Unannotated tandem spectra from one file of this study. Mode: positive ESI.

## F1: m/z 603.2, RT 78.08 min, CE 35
> 603.1; 9
> 596.8; 8
> 594.8; 27
> 593.6; 17
> 589.5; 18
> 587.3; 26
> 586.3; 13
> 585.3; 100
> 584.6; 26
> 579.0; 7
> 559.6; 10
> 558.8; 27
> 547.5; 13
> 546.3; 7
> 540.9; 7
> 538.8; 13
> 532.1; 13
> 517.0; 14
> 514.6; 7
> 512.0; 7
> 497.4; 7
> 494.0; 10
> 484.3; 71
> 479.3; 30
> 477.5; 7
> 464.8; 8
> 462.2; 15
> 448.2; 9
> 444.3; 19
> 435.3; 7
> 404.5; 7
> 391.1; 11
> 366.4; 20
> 303.2; 15
> 215.1; 20
> 184.1; 7

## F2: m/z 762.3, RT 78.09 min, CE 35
> 753.3; 12
> 752.6; 7
> 750.4; 20
> 749.6; 26
> 748.0; 10
> 747.3; 100
> 746.3; 15
> 745.1; 8
> 744.4; 21
> 743.7; 15
> 741.7; 9
> 720.9; 5
> 717.4; 13
> 701.7; 6
> 699.8; 5
> 698.9; 10
> 697.7; 8
> 696.3; 15
> 693.1; 4
> 690.6; 5
> 685.0; 4
> 682.3; 7
> 677.6; 4
> 676.6; 7
> 670.7; 4
> 653.0; 6
> 645.4; 9
> 644.5; 4
> 632.8; 4
> 617.6; 4
> 561.6; 4

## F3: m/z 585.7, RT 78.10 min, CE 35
> 585.6; 15
> 579.0; 15
> 576.7; 32
> 575.8; 35
> 575.0; 14
> 574.3; 93
> 573.5; 92
> 572.5; 22
> 571.1; 45
> 570.0; 100
> 568.3; 87
> 567.4; 58
> 565.8; 14
> 542.7; 20
> 542.0; 71
> 527.4; 17
> 525.6; 39
> 524.0; 14
> 523.4; 39
> 521.2; 17
> 513.8; 39
> 512.0; 36
> 510.8; 29
> 506.9; 15
> 505.5; 13
> 501.1; 13
> 500.3; 31
> 494.6; 15
> 476.7; 31
> 470.7; 18
> 455.2; 18
> 399.3; 25
> 398.3; 84
> 397.4; 73
> 396.6; 17
> 307.2; 13

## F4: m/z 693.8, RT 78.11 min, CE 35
> 685.8; 14
> 684.1; 38
> 683.1; 82
> 682.0; 70
> 681.2; 57
> 680.3; 48
> 679.3; 34
> 678.7; 14
> 678.0; 29
> 677.1; 41
> 676.5; 25
> 675.6; 100
> 674.4; 16
> 673.4; 19
> 651.7; 21
> 650.0; 31
> 634.1; 13
> 632.1; 20
> 630.7; 23
> 628.9; 20
> 627.8; 28
> 625.6; 59
> 624.3; 32
> 622.0; 42
> 619.6; 17
> 617.3; 15
> 615.8; 19
> 614.6; 16
> 601.3; 16
> 581.5; 24
> 551.7; 17
> 547.5; 21
> 538.9; 17
> 507.3; 14
> 485.4; 13
> 476.9; 13

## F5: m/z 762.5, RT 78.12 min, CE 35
> 752.6; 13
> 750.3; 43
> 749.5; 13
> 747.5; 100
> 746.3; 21
> 745.6; 8
> 744.2; 23
> 741.9; 10
> 719.4; 10
> 717.5; 10
> 702.2; 5
> 697.7; 6
> 696.2; 7
> 694.3; 4
> 688.5; 5
> 684.7; 4
> 677.3; 4
> 676.4; 7
> 653.5; 9
> 652.1; 4
> 641.7; 4
> 616.0; 4
> 597.1; 4

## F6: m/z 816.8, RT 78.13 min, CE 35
> 801.8; 11
> 773.5; 8
> 758.9; 15
> 754.9; 100
> 753.6; 9
> 752.8; 46
> 750.4; 49
> 747.1; 11
> 746.0; 36
> 745.3; 5
> 744.3; 34
> 741.2; 12
> 739.9; 23
> 738.8; 8
> 737.6; 5
> 736.9; 8
> 732.4; 6
> 731.2; 10
> 730.3; 5
> 726.9; 19
> 725.9; 7
> 724.5; 7
> 704.0; 28
> 703.2; 13
> 695.0; 10
> 694.3; 5
> 692.0; 8
> 688.8; 5
> 683.1; 9
> 674.3; 8
> 648.5; 5
> 647.4; 5
> 644.6; 9
> 638.5; 9
> 583.4; 8
> 388.3; 6

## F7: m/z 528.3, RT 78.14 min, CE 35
> 518.9; 9
> 516.2; 5
> 513.4; 6
> 512.4; 9
> 511.3; 5
> 510.3; 11
> 509.4; 5
> 484.5; 5
> 483.4; 8
> 341.2; 100
> 323.3; 5

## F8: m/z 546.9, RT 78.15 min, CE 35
> 543.3; 16
> 542.5; 75
> 541.5; 100
> 537.7; 24
> 536.5; 15
> 535.0; 21
> 529.4; 22
> 528.3; 49
> 525.3; 13
> 523.3; 28
> 502.4; 27
> 501.6; 18
> 486.7; 13
> 476.4; 35
> 475.4; 78
> 474.8; 25
> 440.9; 29
> 440.0; 79
> 439.1; 23
> 438.0; 12
> 435.3; 48
> 434.5; 99
> 431.6; 12
> 430.5; 12
> 426.6; 14
> 393.6; 17
> 392.7; 22
> 388.4; 17
> 385.3; 19
> 384.4; 75
> 371.3; 24
> 370.4; 24
> 355.2; 43
> 331.9; 15
> 331.2; 26
> 322.9; 31

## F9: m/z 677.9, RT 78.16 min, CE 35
> 668.5; 43
> 666.5; 59
> 665.4; 84
> 664.1; 19
> 663.4; 13
> 662.4; 100
> 660.9; 17
> 659.9; 87
> 636.4; 9
> 633.6; 11
> 620.1; 8
> 618.5; 11
> 616.4; 9
> 615.3; 18
> 614.4; 11
> 613.3; 15
> 602.8; 9
> 602.1; 12
> 599.7; 7
> 598.4; 12
> 594.4; 10
> 591.4; 7
> 588.6; 12
> 568.9; 14
> 567.4; 9
> 553.2; 14
> 536.7; 8
> 535.4; 10
> 523.5; 10
> 520.6; 10
> 519.5; 10
> 508.7; 9
> 505.2; 8
> 501.7; 10
> 475.3; 7
> 317.8; 9

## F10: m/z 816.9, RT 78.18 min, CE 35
> 801.8; 7
> 758.9; 12
> 755.0; 100
> 753.1; 54
> 752.2; 5
> 751.2; 6
> 750.4; 44
> 747.2; 10
> 745.9; 33
> 744.5; 27
> 743.8; 8
> 741.3; 14
> 739.9; 24
> 738.8; 5
> 737.7; 7
> 737.0; 8
> 733.5; 6
> 731.0; 12
> 726.9; 17
> 726.1; 10
> 724.7; 6
> 703.9; 33
> 694.8; 11
> 691.9; 10
> 689.7; 6
> 683.1; 9
> 674.3; 6
> 661.2; 5
> 648.3; 5
> 647.4; 5
> 644.5; 11
> 638.5; 7
> 583.2; 9
> 388.3; 7
> 371.3; 6
> 353.1; 5

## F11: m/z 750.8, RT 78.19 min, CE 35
> 740.9; 9
> 738.5; 13
> 737.7; 13
> 736.9; 9
> 734.9; 9
> 733.9; 9
> 732.9; 43
> 732.1; 9
> 730.6; 9
> 665.4; 100
> 661.4; 61
> 656.8; 12
> 622.1; 26
> 565.4; 51
> 508.5; 21
> 485.3; 59
> 475.5; 52
> 468.3; 31
> 467.3; 34
> 457.5; 10
> 450.2; 17
> 440.4; 26
> 439.3; 8
> 423.3; 10
> 422.4; 16
> 388.3; 12
> 371.3; 8
> 355.2; 9
> 354.2; 20
> 353.2; 30
> 325.1; 12
> 315.1; 10
> 309.2; 8
> 308.3; 9
> 260.1; 9
> 240.2; 8

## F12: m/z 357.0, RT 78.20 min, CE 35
> 356.7; 100
> 354.3; 27
> 351.8; 15
> 349.1; 11
> 347.8; 17
> 346.8; 38
> 345.6; 16
> 344.6; 26
> 342.6; 16
> 340.3; 13
> 339.0; 54
> 337.9; 30
> 335.0; 12
> 333.8; 27
> 331.3; 12
> 330.5; 16
> 329.8; 18
> 328.9; 44
> 322.4; 9
> 315.7; 9
> 314.2; 9
> 313.5; 10
> 312.9; 14
> 312.1; 22
> 304.5; 10
> 301.3; 19
> 300.5; 9
> 299.0; 9
> 297.1; 11
> 296.4; 10
> 286.8; 33
> 285.9; 14
> 285.0; 11
> 283.3; 13
> 269.2; 11
> 200.6; 16

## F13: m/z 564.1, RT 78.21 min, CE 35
> 554.6; 14
> 553.5; 8
> 551.8; 10
> 550.7; 4
> 547.4; 7
> 546.3; 9
> 545.6; 11
> 524.5; 8
> 523.4; 9
> 522.6; 11
> 521.0; 100
> 519.8; 9
> 519.1; 23
> 505.1; 6
> 503.9; 5
> 503.3; 5
> 502.4; 6
> 501.4; 5
> 500.3; 5
> 499.3; 8
> 498.0; 11
> 494.6; 12
> 493.6; 13
> 488.5; 7
> 487.7; 10
> 475.3; 8
> 474.0; 6
> 452.7; 5
> 446.9; 4

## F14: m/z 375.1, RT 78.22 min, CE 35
> 374.9; 71
> 372.7; 29
> 371.8; 67
> 369.3; 37
> 365.8; 69
> 364.7; 30
> 363.9; 53
> 361.6; 41
> 360.3; 84
> 358.2; 26
> 357.2; 64
> 356.4; 69
> 351.9; 53
> 349.2; 27
> 348.4; 61
> 347.1; 37
> 342.1; 20
> 333.9; 23
> 331.9; 68
> 331.0; 100
> 329.8; 39
> 320.1; 37
> 318.0; 26
> 314.0; 28
> 313.1; 25
> 310.3; 23
> 308.9; 25
> 307.1; 24
> 303.8; 21
> 302.2; 24
> 288.5; 23
> 284.7; 22
> 264.8; 35
> 246.9; 44
> 232.7; 28
> 218.7; 21

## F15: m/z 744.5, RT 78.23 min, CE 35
> 735.5; 13
> 732.2; 100
> 731.0; 17
> 729.3; 11
> 728.1; 81
> 726.6; 26
> 725.6; 24
> 701.8; 12
> 700.8; 9
> 699.9; 9
> 684.8; 12
> 680.9; 23
> 678.4; 12
> 675.6; 29
> 672.5; 8
> 671.4; 14
> 669.5; 8
> 666.9; 8
> 662.5; 11
> 661.4; 10
> 658.1; 29
> 655.6; 9
> 654.4; 12
> 653.4; 8
> 650.2; 20
> 632.6; 13
> 627.7; 15
> 626.7; 8
> 601.7; 36
> 593.4; 88
> 590.5; 10
> 585.1; 14
> 584.3; 15
> 508.8; 9
> 423.6; 13
> 379.9; 18

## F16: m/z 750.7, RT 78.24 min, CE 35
> 741.3; 14
> 740.4; 7
> 739.5; 9
> 738.3; 14
> 735.6; 12
> 734.6; 9
> 733.5; 19
> 732.6; 26
> 705.9; 7
> 685.6; 7
> 665.5; 100
> 662.7; 7
> 661.5; 49
> 656.7; 8
> 621.9; 17
> 565.5; 42
> 508.6; 13
> 485.4; 39
> 475.4; 56
> 468.3; 29
> 467.2; 26
> 466.6; 6
> 457.3; 11
> 450.6; 8
> 449.9; 7
> 440.2; 11
> 422.3; 18
> 388.5; 9
> 371.3; 7
> 354.2; 10
> 353.2; 22
> 337.3; 7
> 325.2; 8
> 315.2; 8
> 308.2; 7
> 240.1; 11

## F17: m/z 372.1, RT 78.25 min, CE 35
> 372.0; 91
> 369.0; 32
> 367.8; 15
> 366.7; 21
> 365.6; 38
> 362.7; 57
> 361.8; 22
> 360.1; 40
> 357.0; 31
> 355.4; 20
> 354.5; 24
> 353.5; 100
> 352.3; 22
> 348.8; 32
> 347.8; 21
> 346.9; 28
> 345.9; 25
> 344.9; 48
> 344.0; 22
> 343.2; 19
> 330.0; 31
> 328.8; 21
> 328.0; 57
> 326.7; 37
> 322.6; 16
> 316.0; 20
> 314.6; 34
> 313.2; 22
> 312.3; 23
> 310.0; 15
> 308.5; 15
> 307.1; 21
> 304.9; 22
> 301.8; 27
> 299.6; 15
> 283.7; 27

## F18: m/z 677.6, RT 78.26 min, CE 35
> 668.8; 31
> 668.0; 47
> 666.7; 100
> 664.9; 51
> 663.8; 11
> 662.6; 97
> 661.8; 45
> 660.5; 52
> 659.2; 98
> 657.9; 20
> 633.4; 14
> 619.9; 16
> 618.2; 11
> 617.2; 39
> 614.3; 10
> 612.9; 23
> 610.3; 10
> 609.3; 14
> 602.2; 12
> 598.0; 17
> 586.6; 25
> 569.4; 11
> 568.7; 11
> 567.6; 19
> 562.4; 11
> 555.7; 14
> 549.8; 13
> 537.1; 25
> 532.1; 10
> 525.4; 16
> 519.1; 10
> 507.2; 11
> 503.1; 14
> 454.5; 25
> 432.4; 11
> 358.5; 11

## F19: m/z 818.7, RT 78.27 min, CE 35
> 777.9; 21
> 774.6; 16
> 760.7; 25
> 760.0; 36
> 759.3; 26
> 756.7; 67
> 756.0; 96
> 755.3; 46
> 754.3; 82
> 753.3; 45
> 752.1; 41
> 751.3; 88
> 747.8; 31
> 746.9; 58
> 745.8; 42
> 744.9; 22
> 741.3; 37
> 740.2; 15
> 737.8; 17
> 733.7; 12
> 727.7; 33
> 705.4; 100
> 704.6; 17
> 703.9; 13
> 697.1; 13
> 696.1; 26
> 693.3; 21
> 691.2; 17
> 684.2; 17
> 649.0; 60
> 644.5; 13
> 640.6; 13
> 639.8; 28
> 593.3; 12
> 584.9; 78
> 371.2; 16

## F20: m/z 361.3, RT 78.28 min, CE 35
> 359.5; 13
> 358.4; 51
> 356.8; 32
> 355.8; 50
> 352.9; 15
> 351.8; 30
> 350.8; 41
> 349.8; 20
> 345.9; 36
> 344.2; 26
> 343.1; 60
> 338.6; 28
> 337.7; 73
> 335.7; 69
> 334.6; 34
> 333.9; 33
> 332.8; 39
> 322.7; 14
> 320.9; 15
> 320.0; 51
> 319.1; 15
> 317.9; 90
> 316.8; 100
> 315.8; 12
> 306.8; 18
> 305.0; 28
> 301.1; 12
> 300.1; 13
> 299.2; 17
> 290.0; 13
> 288.9; 21
> 287.8; 13
> 271.9; 12
> 247.0; 16
> 234.9; 15
> 233.8; 24

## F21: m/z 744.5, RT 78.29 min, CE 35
> 735.3; 7
> 733.3; 15
> 732.2; 100
> 729.6; 7
> 728.8; 28
> 727.9; 52
> 726.8; 19
> 726.1; 22
> 724.2; 14
> 701.4; 10
> 685.0; 8
> 684.0; 11
> 680.5; 7
> 675.6; 11
> 672.7; 7
> 671.8; 10
> 667.3; 8
> 663.1; 7
> 661.6; 9
> 658.1; 24
> 655.4; 8
> 654.4; 8
> 632.5; 7
> 630.8; 6
> 628.2; 13
> 627.5; 7
> 601.5; 34
> 593.3; 80
> 590.5; 11
> 584.8; 22
> 579.6; 7
> 576.2; 9
> 575.2; 6
> 570.8; 7
> 562.3; 7
> 379.8; 15

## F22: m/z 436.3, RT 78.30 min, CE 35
> 436.7; 8
> 428.0; 9
> 427.1; 48
> 425.3; 10
> 424.5; 8
> 420.6; 10
> 419.2; 23
> 418.4; 19
> 417.7; 13
> 409.3; 10
> 407.6; 15
> 400.3; 100
> 395.1; 9
> 394.2; 21
> 392.2; 10
> 390.9; 7
> 380.0; 7
> 364.7; 15
> 363.5; 18
> 362.1; 8
> 359.3; 10
> 358.3; 52
> 349.5; 10
> 347.0; 29
> 346.0; 35
> 332.8; 11
> 331.9; 14
> 323.1; 12
> 317.6; 9
> 304.1; 12
> 287.9; 10
> 274.9; 11
> 262.1; 10
> 233.2; 10
> 216.0; 15
> 191.1; 44

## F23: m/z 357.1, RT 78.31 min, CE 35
> 356.8; 100
> 355.5; 13
> 354.4; 34
> 353.3; 16
> 352.2; 17
> 351.3; 35
> 347.9; 34
> 346.6; 13
> 345.4; 33
> 339.2; 33
> 338.6; 20
> 337.6; 10
> 336.5; 11
> 334.8; 20
> 333.8; 19
> 332.8; 16
> 331.8; 13
> 330.8; 14
> 328.8; 23
> 317.1; 13
> 316.1; 12
> 315.2; 15
> 313.9; 32
> 313.0; 24
> 303.3; 15
> 301.1; 19
> 300.0; 18
> 298.8; 9
> 296.3; 10
> 287.1; 25
> 286.1; 27
> 284.9; 15
> 268.8; 17
> 248.0; 11
> 243.2; 10
> 230.1; 19

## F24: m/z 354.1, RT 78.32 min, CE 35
> 353.8; 100
> 351.4; 42
> 346.7; 19
> 345.6; 24
> 344.7; 52
> 343.5; 36
> 342.1; 32
> 339.0; 16
> 336.1; 39
> 335.3; 54
> 330.8; 44
> 329.9; 27
> 328.7; 46
> 327.8; 42
> 326.8; 72
> 325.9; 27
> 325.1; 17
> 313.3; 43
> 312.6; 19
> 311.8; 19
> 310.9; 71
> 309.9; 70
> 309.1; 25
> 308.1; 23
> 300.7; 14
> 297.5; 26
> 294.1; 30
> 293.1; 16
> 285.9; 22
> 283.0; 22
> 282.0; 39
> 280.2; 14
> 267.6; 21
> 263.9; 14
> 259.7; 16
> 212.1; 14

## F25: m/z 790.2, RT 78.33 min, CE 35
> 782.6; 7
> 781.5; 7
> 780.5; 9
> 778.5; 20
> 777.5; 15
> 776.4; 17
> 775.6; 11
> 774.7; 16
> 773.6; 36
> 772.6; 100
> 771.7; 43
> 770.8; 16
> 769.7; 10
> 745.8; 12
> 726.7; 5
> 726.0; 13
> 724.5; 6
> 722.1; 4
> 719.3; 4
> 717.5; 7
> 716.7; 10
> 714.8; 4
> 712.2; 6
> 708.2; 9
> 666.0; 4
> 651.3; 5
> 485.3; 7

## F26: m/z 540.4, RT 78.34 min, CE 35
> 540.0; 25
> 533.8; 17
> 531.7; 100
> 530.6; 41
> 529.2; 21
> 528.5; 31
> 527.0; 11
> 526.2; 29
> 524.4; 64
> 523.5; 24
> 522.5; 80
> 521.4; 19
> 514.4; 21
> 512.4; 17
> 498.9; 12
> 498.0; 49
> 496.0; 41
> 494.9; 25
> 485.0; 13
> 484.1; 13
> 482.2; 11
> 481.2; 22
> 480.1; 43
> 477.9; 23
> 475.9; 25
> 473.2; 25
> 469.5; 21
> 467.6; 12
> 466.0; 18
> 431.3; 15
> 424.0; 17
> 409.9; 12
> 393.1; 13
> 385.7; 17
> 375.6; 48
> 370.2; 15

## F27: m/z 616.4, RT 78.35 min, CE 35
> 606.8; 80
> 604.9; 67
> 603.8; 98
> 601.1; 49
> 600.0; 62
> 599.2; 49
> 598.0; 100
> 591.5; 22
> 573.5; 20
> 572.7; 27
> 571.7; 20
> 561.0; 25
> 557.5; 12
> 555.4; 19
> 554.3; 14
> 552.5; 17
> 551.7; 30
> 547.4; 30
> 546.2; 28
> 544.0; 12
> 542.4; 18
> 540.6; 29
> 534.0; 15
> 524.2; 18
> 520.1; 15
> 499.3; 18
> 477.4; 17
> 473.7; 17
> 463.7; 21
> 457.7; 28
> 442.5; 13
> 408.7; 12
> 403.0; 22
> 375.8; 23
> 331.4; 17
> 313.1; 14

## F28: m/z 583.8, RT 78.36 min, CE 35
> 583.6; 40
> 575.4; 23
> 574.4; 58
> 573.5; 33
> 572.5; 22
> 571.5; 73
> 570.5; 18
> 569.3; 35
> 568.2; 27
> 566.5; 16
> 565.4; 100
> 563.8; 12
> 560.6; 16
> 548.3; 12
> 542.3; 12
> 541.5; 18
> 539.9; 28
> 529.1; 11
> 526.4; 30
> 518.3; 15
> 512.5; 12
> 503.5; 12
> 497.3; 29
> 475.2; 17
> 470.9; 13
> 455.3; 12
> 437.9; 13
> 434.0; 13
> 397.3; 20
> 396.4; 61
> 395.3; 39
> 389.7; 13
> 387.2; 13
> 382.4; 10
> 380.0; 14
> 355.4; 10

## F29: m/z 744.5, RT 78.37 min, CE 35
> 736.1; 8
> 735.1; 19
> 732.0; 100
> 729.6; 13
> 728.9; 15
> 728.0; 49
> 727.4; 14
> 726.2; 38
> 725.5; 20
> 679.8; 12
> 678.1; 14
> 676.4; 16
> 675.6; 19
> 671.1; 12
> 670.1; 10
> 662.2; 10
> 661.1; 9
> 659.0; 8
> 658.1; 21
> 655.3; 11
> 654.2; 9
> 650.1; 13
> 637.1; 23
> 632.3; 11
> 627.8; 12
> 626.6; 9
> 618.8; 10
> 612.6; 8
> 601.7; 15
> 593.5; 39
> 590.7; 9
> 586.7; 8
> 584.8; 19
> 536.6; 10
> 423.4; 14
> 379.9; 19

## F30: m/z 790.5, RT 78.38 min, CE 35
> 776.2; 4
> 775.1; 5
> 773.4; 6
> 772.6; 17
> 771.6; 10
> 724.3; 6
> 711.5; 8
> 665.4; 100
> 661.5; 34
> 656.8; 6
> 643.7; 5
> 621.9; 27
> 565.5; 15
> 485.3; 100
> 475.5; 46
> 468.3; 27
> 467.2; 32
> 457.3; 9
> 450.1; 12
> 440.2; 8
> 439.3; 5
> 422.4; 7
> 388.2; 10
> 371.2; 14
> 370.5; 4
> 354.2; 9
> 353.1; 23
> 315.3; 5
> 308.3; 5
> 260.2; 9
> 258.1; 5
> 240.2; 6

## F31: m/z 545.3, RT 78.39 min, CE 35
> 540.6; 18
> 539.6; 34
> 536.8; 19
> 535.3; 64
> 533.4; 17
> 529.8; 22
> 528.4; 25
> 527.3; 41
> 526.4; 44
> 525.0; 13
> 518.4; 20
> 504.6; 13
> 502.9; 21
> 502.2; 18
> 500.7; 64
> 488.8; 19
> 484.7; 12
> 482.7; 13
> 480.7; 20
> 475.1; 54
> 473.6; 12
> 471.5; 18
> 460.1; 12
> 456.3; 19
> 455.7; 47
> 439.0; 17
> 438.0; 59
> 433.9; 15
> 433.0; 31
> 429.9; 31
> 423.2; 15
> 391.9; 12
> 383.0; 71
> 374.1; 19
> 331.5; 28
> 322.4; 100

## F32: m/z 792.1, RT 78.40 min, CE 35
> 782.5; 23
> 780.9; 62
> 779.8; 50
> 778.5; 28
> 777.3; 62
> 776.5; 81
> 775.3; 42
> 774.3; 76
> 773.3; 100
> 772.0; 22
> 749.2; 21
> 748.5; 28
> 747.6; 37
> 730.5; 28
> 728.2; 21
> 726.0; 33
> 725.0; 52
> 720.4; 27
> 716.3; 28
> 710.9; 20
> 706.8; 30
> 704.7; 24
> 677.7; 23
> 672.5; 18
> 670.7; 22
> 666.1; 38
> 657.4; 23
> 656.3; 19
> 645.5; 26
> 623.1; 35
> 603.3; 19
> 486.4; 54
> 485.2; 54
> 475.3; 25
> 468.4; 23
> 467.2; 18

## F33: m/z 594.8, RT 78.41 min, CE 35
> 594.7; 15
> 589.8; 25
> 585.7; 46
> 584.9; 63
> 583.8; 37
> 583.2; 100
> 582.4; 66
> 580.5; 27
> 579.4; 13
> 578.7; 37
> 577.7; 17
> 577.1; 36
> 576.5; 78
> 569.7; 18
> 568.7; 19
> 552.8; 36
> 552.1; 55
> 550.6; 31
> 536.1; 19
> 534.1; 24
> 531.7; 34
> 523.4; 23
> 520.4; 40
> 506.1; 13
> 478.8; 18
> 476.6; 13
> 471.7; 19
> 461.2; 14
> 447.3; 18
> 437.1; 12
> 409.4; 20
> 408.5; 18
> 402.8; 13
> 344.7; 15
> 307.2; 14
> 209.3; 18

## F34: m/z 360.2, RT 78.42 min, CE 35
> 359.9; 100
> 357.3; 15
> 355.6; 11
> 354.5; 13
> 351.6; 10
> 350.8; 10
> 350.0; 18
> 348.8; 7
> 348.2; 6
> 345.4; 18
> 344.3; 8
> 343.0; 11
> 342.0; 26
> 339.8; 7
> 337.8; 31
> 336.6; 23
> 334.7; 10
> 333.9; 9
> 333.0; 9
> 332.1; 9
> 319.8; 14
> 318.7; 13
> 317.9; 8
> 316.8; 26
> 315.9; 17
> 315.1; 12
> 304.9; 8
> 304.0; 12
> 303.3; 8
> 300.0; 11
> 299.1; 8
> 287.7; 12
> 286.0; 17
> 283.8; 7
> 243.6; 6
> 233.9; 11

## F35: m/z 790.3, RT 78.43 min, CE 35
> 781.6; 11
> 780.8; 11
> 779.9; 17
> 778.9; 23
> 777.7; 31
> 776.7; 11
> 775.7; 13
> 774.7; 21
> 773.5; 41
> 772.5; 100
> 771.7; 61
> 771.0; 10
> 770.0; 9
> 746.8; 6
> 745.5; 8
> 730.7; 9
> 730.0; 9
> 728.5; 5
> 727.7; 7
> 726.5; 11
> 725.4; 20
> 724.1; 15
> 722.7; 12
> 718.8; 5
> 716.6; 15
> 704.8; 8
> 698.8; 6
> 680.4; 6
> 675.7; 5
> 674.6; 8
> 657.1; 5
> 645.0; 7
> 643.4; 9
> 626.0; 8
> 575.2; 5
> 477.0; 5

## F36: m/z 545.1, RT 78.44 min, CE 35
> 540.3; 19
> 539.6; 20
> 536.6; 25
> 535.5; 22
> 533.9; 11
> 533.1; 10
> 531.5; 9
> 530.5; 9
> 529.8; 13
> 528.4; 14
> 527.3; 23
> 526.2; 32
> 502.4; 21
> 501.0; 54
> 499.9; 20
> 487.3; 10
> 485.1; 16
> 475.6; 56
> 469.5; 8
> 461.8; 16
> 455.6; 19
> 438.8; 10
> 438.1; 56
> 433.0; 18
> 429.8; 16
> 429.1; 19
> 427.1; 8
> 388.3; 9
> 383.0; 100
> 374.2; 8
> 371.4; 10
> 355.5; 12
> 331.3; 20
> 322.8; 22
> 322.1; 20
> 171.1; 12

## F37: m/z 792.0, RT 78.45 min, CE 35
> 783.0; 75
> 780.5; 23
> 779.7; 54
> 777.3; 61
> 776.1; 27
> 775.5; 18
> 774.4; 96
> 773.4; 100
> 772.6; 22
> 771.5; 41
> 748.5; 18
> 747.1; 24
> 730.9; 15
> 729.1; 14
> 725.3; 20
> 719.3; 17
> 717.5; 12
> 714.5; 14
> 713.1; 35
> 709.1; 20
> 705.6; 13
> 704.5; 26
> 683.6; 30
> 681.6; 17
> 669.0; 17
> 666.5; 27
> 645.8; 13
> 641.0; 14
> 637.5; 12
> 622.4; 12
> 615.1; 16
> 505.5; 14
> 486.5; 19
> 485.4; 30
> 468.2; 15
> 423.2; 17

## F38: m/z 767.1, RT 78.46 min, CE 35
> 757.8; 25
> 757.0; 14
> 755.9; 16
> 755.1; 100
> 753.7; 21
> 752.8; 29
> 751.8; 24
> 750.7; 30
> 749.5; 41
> 748.7; 39
> 747.8; 8
> 746.7; 11
> 722.8; 24
> 721.9; 12
> 707.8; 9
> 703.2; 14
> 702.2; 10
> 700.1; 7
> 698.8; 12
> 693.6; 12
> 692.0; 8
> 686.2; 8
> 681.8; 13
> 654.1; 11
> 653.5; 34
> 648.5; 10
> 639.3; 11
> 638.1; 9
> 605.9; 23
> 604.8; 9
> 597.2; 10
> 586.8; 7
> 581.8; 26
> 536.3; 7
> 475.5; 11
> 422.4; 8

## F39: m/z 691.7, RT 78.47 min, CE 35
> 683.7; 19
> 682.5; 58
> 681.4; 41
> 680.3; 54
> 679.2; 91
> 678.2; 57
> 677.3; 44
> 676.4; 82
> 675.5; 25
> 674.5; 100
> 673.2; 98
> 672.3; 27
> 671.3; 38
> 647.5; 18
> 633.0; 25
> 629.6; 17
> 628.1; 20
> 626.8; 37
> 624.6; 57
> 623.7; 27
> 622.7; 59
> 621.8; 18
> 618.8; 21
> 617.4; 28
> 615.0; 18
> 607.7; 30
> 584.9; 19
> 578.1; 19
> 564.8; 40
> 563.9; 17
> 560.5; 20
> 553.0; 27
> 547.4; 20
> 543.0; 29
> 503.5; 17
> 375.9; 21

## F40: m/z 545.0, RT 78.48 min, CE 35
> 544.9; 12
> 540.5; 21
> 539.7; 46
> 536.3; 14
> 535.0; 17
> 533.1; 22
> 530.4; 13
> 528.7; 14
> 527.2; 58
> 526.3; 38
> 502.2; 15
> 500.9; 100
> 499.7; 34
> 487.3; 15
> 485.3; 11
> 475.4; 70
> 472.9; 13
> 461.9; 18
> 455.9; 33
> 438.5; 50
> 437.8; 49
> 432.8; 34
> 429.8; 14
> 429.1; 36
> 424.1; 13
> 413.3; 12
> 391.7; 18
> 386.3; 17
> 383.3; 27
> 382.6; 53
> 374.4; 13
> 373.6; 13
> 355.1; 13
> 331.4; 22
> 322.3; 71
> 170.9; 12
